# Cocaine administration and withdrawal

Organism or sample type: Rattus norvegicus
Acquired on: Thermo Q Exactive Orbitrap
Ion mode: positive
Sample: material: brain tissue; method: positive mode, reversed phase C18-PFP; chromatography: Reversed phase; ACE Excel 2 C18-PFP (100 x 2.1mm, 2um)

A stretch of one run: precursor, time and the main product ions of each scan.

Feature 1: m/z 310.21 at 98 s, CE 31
m/z 98.18(4)|116.16(11)|126.05(16)|167.14(3)|195.02(34)|213.15(100)|214.19(4)

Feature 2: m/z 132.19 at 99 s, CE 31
m/z 86.23(100)

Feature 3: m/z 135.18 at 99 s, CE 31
m/z 89.12(100)

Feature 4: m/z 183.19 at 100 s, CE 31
m/z 126.15(5)|134.18(2)|135.18(5)|155.03(100)|156.06(5)|165.06(3)|183.13(2)

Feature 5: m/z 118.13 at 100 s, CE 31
m/z 72.10(100)

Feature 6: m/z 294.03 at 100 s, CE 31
m/z 210.21(7)|251.08(2)|275.01(6)|276.14(100)

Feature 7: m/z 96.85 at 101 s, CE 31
m/z 55.16(49)|68.19(11)|69.10(100)|79.12(48)

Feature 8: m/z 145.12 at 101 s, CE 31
m/z 85.12(100)|86.11(6)|99.09(2)|103.09(5)|127.07(45)

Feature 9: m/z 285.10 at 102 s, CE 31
m/z 153.07(100)

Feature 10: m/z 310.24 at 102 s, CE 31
m/z 98.16(4)|116.11(10)|126.12(16)|167.16(3)|195.04(33)|213.13(100)|214.13(4)

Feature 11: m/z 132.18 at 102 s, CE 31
m/z 86.16(100)

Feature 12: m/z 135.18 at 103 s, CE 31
m/z 89.15(100)

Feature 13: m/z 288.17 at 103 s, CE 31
m/z 270.10(100)

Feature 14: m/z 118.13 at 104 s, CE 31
m/z 72.12(100)

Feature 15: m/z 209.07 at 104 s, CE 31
m/z 163.09(2)|192.09(100)

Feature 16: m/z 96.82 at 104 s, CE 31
m/z 55.15(31)|59.16(7)|69.05(100)|79.06(29)|97.03(15)

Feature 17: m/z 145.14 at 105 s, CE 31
m/z 85.13(100)|86.14(6)|99.19(4)|103.21(5)|127.13(52)

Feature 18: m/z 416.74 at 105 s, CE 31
m/z 146.17(12)|175.11(10)|192.13(40)|209.16(100)|223.36(8)|237.09(8)|249.22(14)|286.58(8)|301.13(11)|329.14(11)|354.97(15)|367.21(9)|369.95(11)|371.18(15)|372.09(17)|373.31(10)|385.08(9)|386.25(12)|388.83(8)|393.43(10)|395.80(9)|398.00(35)|399.21(51)|400.26(33)|401.29(10)|402.77(9)|406.81(38)|407.88(9)

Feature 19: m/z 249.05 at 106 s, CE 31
m/z 120.08(20)|144.13(29)|160.96(21)|202.98(10)|207.14(24)|231.01(100)

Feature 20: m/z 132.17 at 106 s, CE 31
m/z 86.13(100)

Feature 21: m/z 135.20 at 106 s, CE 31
m/z 89.16(100)|107.16(3)

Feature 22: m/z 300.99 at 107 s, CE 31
m/z 169.07(100)

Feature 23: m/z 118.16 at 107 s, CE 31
m/z 72.14(100)

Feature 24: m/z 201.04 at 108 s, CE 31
m/z 129.01(3)|143.18(48)|154.00(11)|155.09(3)|156.06(3)|157.01(6)|158.16(2)|169.03(3)|182.23(11)|183.21(27)|184.03(100)

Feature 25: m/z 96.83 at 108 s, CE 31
m/z 55.13(18)|68.43(28)|69.16(100)|79.09(42)|97.12(8)

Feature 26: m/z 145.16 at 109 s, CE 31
m/z 85.11(100)|86.12(5)|99.14(2)|103.16(5)|127.07(46)

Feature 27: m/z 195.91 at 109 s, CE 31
m/z 70.16(6)|89.11(21)|107.15(3)|133.12(22)|134.16(2)|137.34(3)|138.18(45)|151.10(7)|154.18(4)|164.03(100)|167.13(2)|177.07(15)|178.09(17)|179.05(5)|181.54(3)|186.70(4)

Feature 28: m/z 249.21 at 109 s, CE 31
m/z 72.19(4)|81.18(12)|85.09(22)|95.20(18)|109.22(6)|113.16(23)|119.17(3)|121.14(5)|122.12(15)|137.15(100)|138.26(10)|148.10(4)|153.16(5)|161.11(4)|175.11(13)|176.16(9)|178.18(34)|179.22(9)|193.09(3)|203.17(2)|204.08(4)|206.15(3)|221.21(16)|230.15(7)|231.11(9)|232.08(3)|239.99(3)|249.18(22)

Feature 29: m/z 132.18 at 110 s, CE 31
m/z 86.23(100)

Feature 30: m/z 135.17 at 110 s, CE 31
m/z 89.11(100)|107.14(3)
